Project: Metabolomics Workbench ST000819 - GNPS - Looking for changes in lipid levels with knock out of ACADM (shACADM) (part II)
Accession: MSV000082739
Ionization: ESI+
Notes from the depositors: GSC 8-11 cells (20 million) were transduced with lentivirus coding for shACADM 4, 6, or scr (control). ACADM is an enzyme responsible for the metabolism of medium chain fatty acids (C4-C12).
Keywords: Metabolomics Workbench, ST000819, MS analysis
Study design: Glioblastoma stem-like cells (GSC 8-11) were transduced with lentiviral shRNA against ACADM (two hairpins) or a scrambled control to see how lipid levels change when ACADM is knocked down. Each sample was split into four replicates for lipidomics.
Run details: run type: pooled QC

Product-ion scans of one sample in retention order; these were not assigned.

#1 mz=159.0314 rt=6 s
54.9897   134; 56.9675   36; 71.9538   40; 95.0848   64; 97.0667   178; 98.9760   1000; 99.9775   38; 123.0797   33
141.0901   263; 159.0308   62

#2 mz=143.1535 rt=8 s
59.0621   827; 60.0435   95; 60.0522   68; 84.0794   481; 85.0618   45; 101.0043   45; 101.1043   1000; 102.0885   258

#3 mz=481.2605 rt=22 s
136.9400   1000; 202.9695   53; 218.9432   751; 234.9175   208; 284.9715   63; 300.9453   788; 316.9199   917; 382.9483   174
398.9219   119

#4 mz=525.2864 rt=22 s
114.8910   326; 136.9387   421; 262.9224   343; 263.0486   407; 279.0390   520; 292.8760   416; 294.8738   473; 300.9538   533
345.0444   354; 360.9513   712; 427.0105   481; 427.0435   1000; 427.1267   563; 427.1690   416

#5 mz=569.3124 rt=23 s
114.8942   69; 136.9399   80; 291.0476   76; 307.0112   1000; 307.0328   111; 307.0685   111; 381.0961   73; 389.0128   190
405.0017   66; 471.0216   358; 471.0666   81; 471.1719   122; 486.9933   112; 509.0811   63

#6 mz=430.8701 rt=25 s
136.9405   741; 234.9174   1000; 332.8944   953; 430.8703   234

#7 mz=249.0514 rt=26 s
114.8928   9; 128.0655   15; 133.0635   17; 135.0807   9; 150.9828   46; 166.1321   16; 166.9505   269; 189.0819   9
193.1214   18; 208.0947   9; 217.1150   15; 232.1024   18; 232.1171   10; 249.0520   1000

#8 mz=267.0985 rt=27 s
94.9344   12; 105.0687   12; 111.0467   12; 121.0634   15; 121.1004   18; 135.0756   12; 166.9492   21; 168.9434   44
207.0917   52; 237.1354   12; 249.1121   14; 249.1813   90; 250.1159   35; 267.0996   1000

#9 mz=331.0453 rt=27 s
166.9490   781; 181.0627   212; 207.0450   311; 225.0548   693; 233.0755   258; 249.0515   311; 249.0840   258; 251.0340   400
269.0438   683; 278.2178   343; 287.0531   1000; 296.2272   418; 314.1420   292; 314.2307   240

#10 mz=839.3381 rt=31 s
425.1346   494; 453.1652   1000; 839.3362   126

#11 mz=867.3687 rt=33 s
453.1656   1000; 454.8815   153; 867.3665   128

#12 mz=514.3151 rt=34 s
83.0879   14; 100.1134   156; 119.0857   73; 135.0804   17; 281.1384   14; 415.2121   144; 454.1611   35; 479.3316   7
497.3553   5; 512.6597   5; 514.3145   1000

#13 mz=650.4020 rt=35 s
119.0862   31; 219.1743   522; 415.2100   137; 432.2333   17; 453.1659   24; 454.1693   49; 650.4017   1000

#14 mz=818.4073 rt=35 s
119.0857   100; 281.1381   53; 387.1789   254; 404.2058   165; 415.2100   1000; 432.2371   559; 818.4075   300

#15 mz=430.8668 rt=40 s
119.0872   177; 120.0907   65; 133.0655   1000; 135.0812   109; 263.1290   69; 264.1345   94; 279.1215   229; 280.1229   114
297.1339   952; 377.2874   80; 395.2951   181; 413.3016   93; 414.1979   304; 415.2133   181

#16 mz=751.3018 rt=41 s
337.1044   121; 437.1935   1000; 453.1665   62; 751.3037   186

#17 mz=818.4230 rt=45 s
119.0861   59; 281.1387   32; 331.1287   110; 387.1926   1000; 404.2180   291; 415.2111   635; 432.2372   230; 801.3898   38
818.4194   365

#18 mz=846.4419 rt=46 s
119.0861   99; 135.0809   38; 281.1383   110; 397.2007   31; 415.2090   1000; 432.2358   295; 846.4360   121

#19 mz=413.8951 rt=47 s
107.0870   42; 119.0871   705; 133.0659   108; 135.0807   212; 157.1042   32; 207.1047   48; 263.1277   321; 280.1299   30
397.2005   1000

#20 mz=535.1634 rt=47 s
437.1907   93; 453.1669   1000; 475.1489   146; 535.1674   271

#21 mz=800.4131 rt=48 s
119.0865   108; 135.0804   30; 281.1357   58; 313.1220   95; 369.1824   526; 386.2085   300; 415.2112   1000; 432.2368   364
800.4100   369

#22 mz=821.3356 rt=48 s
407.1378   77; 407.1821   333; 437.1924   445; 453.1665   1000

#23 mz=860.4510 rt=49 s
119.0869   75; 133.1012   35; 281.1388   31; 415.2107   278; 429.2253   1000; 432.2348   115; 445.2418   31; 446.2518   634
454.1698   35; 474.2702   33; 860.4532   379

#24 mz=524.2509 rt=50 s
331.1311   92; 377.0917   48; 387.1930   69; 395.1009   196; 433.1540   64; 451.1635   1000; 507.2241   77; 524.2547   228

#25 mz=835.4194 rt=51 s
420.1934   41; 421.2170   1000; 437.1921   532; 835.4074   711

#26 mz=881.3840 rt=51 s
453.1665   317; 467.1816   1000; 495.2139   30; 881.3848   306

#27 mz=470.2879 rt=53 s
74.0990   170; 89.0618   35; 102.1276   33; 133.0862   61; 177.1151   32; 184.0727   35; 259.2274   23; 327.2026   119
389.3415   77; 399.3235   30; 417.3361   74; 435.3448   77; 453.3455   311; 470.2910   1000

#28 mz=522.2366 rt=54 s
260.9921   42; 337.0241   102; 393.0869   380; 449.1491   1000; 505.2144   111; 522.2394   185

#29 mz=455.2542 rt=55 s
59.0640   309; 455.2520   1000

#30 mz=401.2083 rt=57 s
59.0636   645; 88.0778   33; 88.1134   449; 89.1172   133; 133.0650   107; 134.0665   62; 159.1147   38; 187.1107   67
188.1139   60; 233.1167   100; 234.1205   132; 338.1775   37; 384.1904   69; 401.2078   1000

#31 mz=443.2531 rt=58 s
59.0632   264; 100.1133   11; 101.1117   17; 119.0862   47; 120.0901   12; 147.1163   15; 263.1276   14; 264.1298   31
383.2460   9; 389.3427   146; 398.2026   64; 407.3537   46; 425.3567   41; 443.2550   1000

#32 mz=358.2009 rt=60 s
59.0631   42; 91.0547   57; 149.0225   151; 205.0842   70; 256.9629   146; 281.2080   43; 309.2443   42; 313.1418   263
341.0930   610; 341.1777   43; 341.2361   70; 341.2689   38; 341.3079   37; 358.2009   1000

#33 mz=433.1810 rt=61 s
119.0857   331; 120.0890   189; 135.0804   130; 136.0839   79; 281.1378   48; 282.1418   83; 416.2138   1000

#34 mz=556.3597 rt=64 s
100.1125   55; 119.0849   62; 261.1114   44; 263.1245   31; 347.2917   47; 371.2259   88; 467.3884   42; 483.1831   34
485.3961   58; 497.2043   116; 503.4056   128; 521.4191   477; 539.4271   170; 556.3614   1000

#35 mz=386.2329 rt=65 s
74.0984   180; 88.1136   75; 119.0859   151; 133.0637   84; 159.0796   159; 173.1305   140; 187.1108   56; 201.1278   144
215.1420   351; 219.1386   245; 313.1197   1000; 333.2748   90; 351.2935   58; 369.1875   673

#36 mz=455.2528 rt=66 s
59.0638   425; 395.1918   15; 455.2532   1000

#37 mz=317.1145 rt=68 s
57.0718   23; 95.0862   23; 98.9755   25; 156.1469   44; 196.9175   24; 246.2285   65; 256.9642   145; 264.2415   112
282.2528   440; 299.2571   47; 300.1927   44; 300.2206   22; 300.2610   233; 317.1147   1000

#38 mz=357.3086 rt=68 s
59.0635   876; 88.1149   103; 206.1226   76; 227.0473   114; 228.0405   69; 235.1478   93; 283.1110   140; 284.1102   274
322.2528   68; 322.2899   95; 340.1750   425; 340.2310   177; 340.2578   133; 357.3047   1000

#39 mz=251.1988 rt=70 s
59.0539   105; 117.0885   193; 121.0297   99; 133.0627   115; 135.0829   76; 149.0230   818; 149.0596   155; 177.0518   213
191.1740   153; 215.1845   72; 233.1174   197; 233.1382   84; 233.1901   72; 251.1952   1000

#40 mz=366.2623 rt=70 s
88.1140   1000; 279.0933   147; 331.2658   47; 366.2618   470

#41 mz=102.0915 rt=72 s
58.0682   115; 60.0485   1000; 60.0850   145; 74.0977   52; 84.0841   43; 102.0940   766

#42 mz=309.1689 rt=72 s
133.0658   1000; 141.0924   189; 144.0914   76; 151.0962   117; 159.0817   103; 159.1177   205; 231.0999   835; 235.1360   81
239.1700   77; 240.1016   128; 249.1136   651; 253.1428   135; 291.1645   115; 292.2552   288

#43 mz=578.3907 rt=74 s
184.0727   156; 502.3281   73; 520.3377   1000; 578.3905   149

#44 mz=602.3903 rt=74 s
184.0725   105; 526.3277   48; 544.3378   1000; 602.3916   156

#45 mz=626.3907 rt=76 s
184.0720   79; 550.3303   46; 568.3389   1000; 626.3914   140

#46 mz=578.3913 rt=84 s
184.0730   100; 502.3286   61; 518.3212   62; 520.3386   1000; 578.3914   191

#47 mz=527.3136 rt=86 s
59.0642   137; 104.1087   44; 184.0736   119; 240.1017   16; 385.2777   18; 386.2833   18; 455.1792   18; 467.2713   21
468.2638   17; 468.2820   26; 497.7699   31; 502.3310   28; 510.3162   125; 527.3107   1000

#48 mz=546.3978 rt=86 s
104.1087   175; 125.0006   43; 184.0733   1000; 528.3441   414; 529.3715   70

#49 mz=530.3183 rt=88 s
104.1084   26; 281.2458   54; 299.2578   27; 317.2690   25; 325.2702   21; 389.2681   181; 459.3797   23; 471.2494   216
477.3915   55; 483.2453   21; 495.4031   40; 513.4147   51; 518.3312   20; 530.3165   1000

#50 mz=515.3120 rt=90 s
104.1087   90; 162.9480   13; 240.1004   17; 313.2728   37; 359.1825   9; 419.1893   15; 431.1862   33; 475.2108   11
476.7758   9; 478.2560   25; 478.3305   107; 485.7765   50; 496.3400   10; 515.3120   1000

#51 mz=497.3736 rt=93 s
86.0985   69; 104.1080   283; 105.1114   138; 125.0003   112; 166.0629   46; 184.0725   856; 185.0755   521; 258.1097   55
313.2732   46; 314.2772   141; 420.2573   64; 479.3305   1000; 495.7548   67

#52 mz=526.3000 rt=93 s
104.1072   93; 184.0702   83; 185.0717   42; 203.0062   49; 327.1913   43; 459.2435   106; 467.2693   55; 475.2329   138
483.2687   56; 491.3650   49; 509.4079   231; 518.3199   422; 518.3560   50; 526.2991   1000

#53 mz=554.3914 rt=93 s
104.1078   34; 184.0730   144; 478.3287   94; 496.3370   1000; 554.3904   132

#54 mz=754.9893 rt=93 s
104.1082   33; 184.0732   62; 459.2443   159; 478.3255   49; 496.3377   703; 518.3197   1000; 754.9896   277

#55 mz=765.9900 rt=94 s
459.2462   242; 518.3185   1000; 765.9795   284

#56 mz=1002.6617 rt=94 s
496.3384   140; 518.3182   86; 534.2938   26; 991.6681   576; 992.6703   18; 1002.6531   1000

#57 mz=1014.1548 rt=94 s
459.2480   226; 460.2465   43; 518.3206   952; 519.3235   237; 1014.1489   1000

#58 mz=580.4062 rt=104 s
184.0727   119; 504.3443   79; 522.3537   1000; 580.4074   144

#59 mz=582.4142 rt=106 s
184.0739   60; 506.3488   46; 523.3565   155; 524.3604   1000; 552.3142   38; 582.4133   218

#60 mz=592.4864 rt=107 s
261.2217   39; 277.2150   210; 279.2309   552; 445.3328   35; 449.3560   45; 461.3609   56; 463.3710   62; 473.2696   39
521.4302   34; 532.3384   255; 539.4469   96; 557.4533   1000; 575.4684   177; 592.4886   319
